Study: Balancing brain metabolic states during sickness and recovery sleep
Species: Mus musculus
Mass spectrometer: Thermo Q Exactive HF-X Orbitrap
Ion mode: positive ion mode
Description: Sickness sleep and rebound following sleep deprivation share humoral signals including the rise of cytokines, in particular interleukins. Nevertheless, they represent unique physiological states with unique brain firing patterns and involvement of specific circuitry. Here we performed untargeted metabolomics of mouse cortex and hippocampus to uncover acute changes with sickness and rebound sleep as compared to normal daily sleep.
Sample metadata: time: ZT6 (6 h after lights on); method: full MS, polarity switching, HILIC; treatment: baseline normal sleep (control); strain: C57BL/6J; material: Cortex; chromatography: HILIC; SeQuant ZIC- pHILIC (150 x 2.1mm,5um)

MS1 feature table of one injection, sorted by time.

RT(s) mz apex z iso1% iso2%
180 194.084 4.7e6 - - -
180 134.027 3.7e6 - - -
180 116.071 1.4e6 - - -
180 191.048 7.5e5 - - -
180 88.022 5.6e5 - - -
180 308.091 5.4e5 - - -
180 488.206 4.6e5 - - -
180 175.108 4.4e5 - - -
180 72.044 4.2e5 - - -
181 380.255 1.1e6 1 24 -
181 132.065 8.3e5 - - -
181 264.268 4.8e5 - - -
181 414.332 4.6e5 - - -
182 434.195 2.3e6 1 21 -
182 85.076 1.7e6 - - -
182 212.069 3.3e5 - - -
183 250.093 9.8e5 - - -
183 196.118 9.3e5 - - -
185 220.144 3.1e5 - - -
186 194.085 5.3e6 - - -
186 85.076 3.8e6 - - -
186 171.113 3.8e6 - - -
186 122.081 1.7e6 - - -
186 103.087 1.1e6 - - -
186 657.234 6.6e5 1 32 -
186 101.035 4.4e5 - - -
186 212.089 4.1e5 - - -
186 119.085 3.6e5 - - -
186 115.087 3.3e5 - - -
186 323.181 3.3e5 - - -
186 126.066 3.0e5 - - -
186 152.082 2.8e5 - - -
186 274.092 2.7e5 - - -
186 637.305 2.6e5 - - -
188 202.107 1.9e6 1 10 -
188 184.097 9.1e5 - - -
188 240.071 6.8e5 - - -
188 202.157 4.9e5 - - -
188 432.237 2.7e5 - - -
189 315.158 3.1e5 - - -
190 212.070 3.8e5 - - -
190 220.092 3.3e5 - - -
191 220.124 3.2e5 - - -
192 423.182 6.4e5 - - -
192 242.100 5.2e5 - - -
192 213.095 3.8e5 - - -
193 663.453 4.3e5 1 47 -
193 246.114 2.8e5 - - -
194 168.032 3.1e5 - - -
197 212.089 4.5e5 - - -
197 171.149 3.4e5 - - -
198 246.170 5.6e5 - - -
199 337.149 1.2e6 1 13 -
199 355.159 8.7e5 1 18 -
199 219.086 4.2e5 - - -
201 112.087 9.4e5 - - -
201 110.071 8.1e5 - - -
201 85.076 7.8e5 - - -
201 97.076 4.5e5 - - -
202 113.035 7.5e5 - - -
203 212.101 4.6e5 - - -
204 150.112 4.8e5 - - -
206 194.085 4.9e6 - - -
206 171.076 3.0e5 - - -
207 212.069 3.6e5 - - -
208 239.139 4.2e6 - - -
209 135.102 3.3e6 - - -
209 212.100 4.1e5 - - -
210 172.206 6.3e5 - - -
211 144.066 4.6e5 - - -
212 122.081 1.4e6 - - -
216 162.076 7.4e5 - - -
217 194.085 4.3e6 - - -
217 180.032 1.0e6 - - -
218 432.179 3.2e5 - - -
220 239.139 4.4e6 - - -
220 194.085 4.4e6 - - -
220 85.076 2.4e6 - - -
220 112.087 7.6e5 - - -
220 103.087 5.9e5 - - -
226 85.076 2.3e6 - - -
226 103.087 6.4e5 - - -
226 110.071 6.0e5 - - -
228 282.073 3.0e5 - - -
230 212.089 4.6e5 - - -
231 241.058 2.7e5 - - -
233 194.084 4.8e6 - - -
233 125.071 4.3e6 - - -
233 239.139 4.1e6 - - -
233 232.154 2.5e6 1 12 -
233 141.066 2.1e6 - - -
233 163.133 8.2e5 - - -
233 212.090 4.6e5 - - -
234 135.101 3.3e6 - - -
235 85.076 1.8e6 - - -
235 114.055 6.2e5 - - -
235 103.087 4.0e5 - - -
235 419.131 3.7e5 - - -
236 137.065 1.9e6 - - -
236 139.050 1.3e6 - - -
237 269.101 4.2e6 - - -
237 141.066 2.5e6 1 6 -
237 98.071 1.2e6 - - -
237 179.093 5.2e5 - - -
237 137.082 5.0e5 - - -
238 67.025 3.4e6 - - -
239 268.141 1.3e6 - - -
239 67.275 4.8e5 - - -
239 212.070 3.6e5 - - -
239 389.091 3.3e5 - - -
240 268.089 5.9e5 - - -
240 136.048 5.5e5 - - -
242 268.095 3.5e6 - - -
242 268.115 1.5e6 - - -
242 119.035 9.0e5 - - -
242 136.058 7.6e5 - - -
243 268.066 2.2e6 1 12 -
243 461.181 5.3e5 - - -
243 136.057 3.7e5 - - -
244 67.025 3.7e6 - - -
244 294.100 1.3e6 1 10 -
244 136.074 7.4e5 - - -
244 272.096 5.6e5 2 28 -
244 136.065 5.3e5 - - -
244 191.085 4.4e5 - - -
244 543.186 3.7e5 - - -
244 136.066 2.7e5 - - -
245 125.071 5.1e6 - - -
245 67.025 4.9e6 - - -
245 114.066 4.3e6 - - -
245 135.101 3.5e6 - - -
245 390.088 1.3e6 - - -
245 212.120 4.4e5 - - -
245 293.104 3.9e5 - - -
245 111.080 3.4e5 - - -
245 383.217 3.3e5 - - -
246 194.084 5.0e6 - - -
246 118.086 4.2e6 - - -
246 137.059 1.6e6 1 6 -
246 153.113 7.8e5 - - -
246 67.276 5.3e5 - - -
247 372.077 8.5e5 - - -
247 304.248 4.6e5 - - -
247 269.384 4.3e5 - - -
247 266.832 4.2e5 - - -
248 268.070 2.1e6 1 10 -
248 136.049 6.9e5 - - -
248 136.058 5.1e5 - - -
248 268.119 5.0e5 - - -
248 268.134 3.8e5 - - -
249 84.056 5.1e6 - - -
249 179.093 3.9e6 - - -
249 113.071 3.0e6 - - -
249 97.076 2.9e6 - - -
249 123.066 2.9e6 - - -
249 110.071 2.8e6 - - -
249 151.098 2.7e6 - - -
249 122.071 2.6e6 - - -
249 154.097 2.3e6 - - -
249 152.082 2.2e6 - - -
249 136.087 2.1e6 - - -
249 165.077 2.1e6 - - -
249 167.093 1.8e6 - - -
249 155.093 1.8e6 - - -
249 156.077 1.8e6 - - -
249 181.108 1.7e6 - - -
249 163.098 1.6e6 - - -
249 220.119 1.6e6 - - -
249 217.119 1.6e6 - - -
249 128.082 1.6e6 - - -
249 149.082 1.6e6 - - -
249 138.066 1.5e6 - - -
249 95.060 1.4e6 - - -
249 206.103 1.3e6 - - -
249 117.066 1.3e6 - - -
249 102.066 1.2e6 - - -
249 130.097 1.2e6 - - -
249 176.093 1.1e6 - - -
249 195.088 1.1e6 - - -
249 99.055 1.1e6 - - -
249 89.071 1.0e6 - - -
249 209.103 1.0e6 - - -
249 139.098 9.6e5 - - -
249 142.061 9.5e5 - - -
249 100.050 8.4e5 - - -
249 232.119 8.1e5 - - -
249 161.082 7.9e5 - - -
249 184.108 7.1e5 - - -
249 150.103 6.9e5 - - -
249 148.087 6.7e5 - - -
249 183.124 6.2e5 - - -
249 150.066 6.1e5 - - -
249 129.066 5.8e5 - - -
249 192.124 5.7e5 - - -
249 180.088 5.5e5 - - -
249 204.124 5.0e5 - - -
249 280.162 3.8e5 - - -
249 212.070 3.5e5 - - -
249 225.134 3.5e5 - - -
249 144.112 3.5e5 - - -
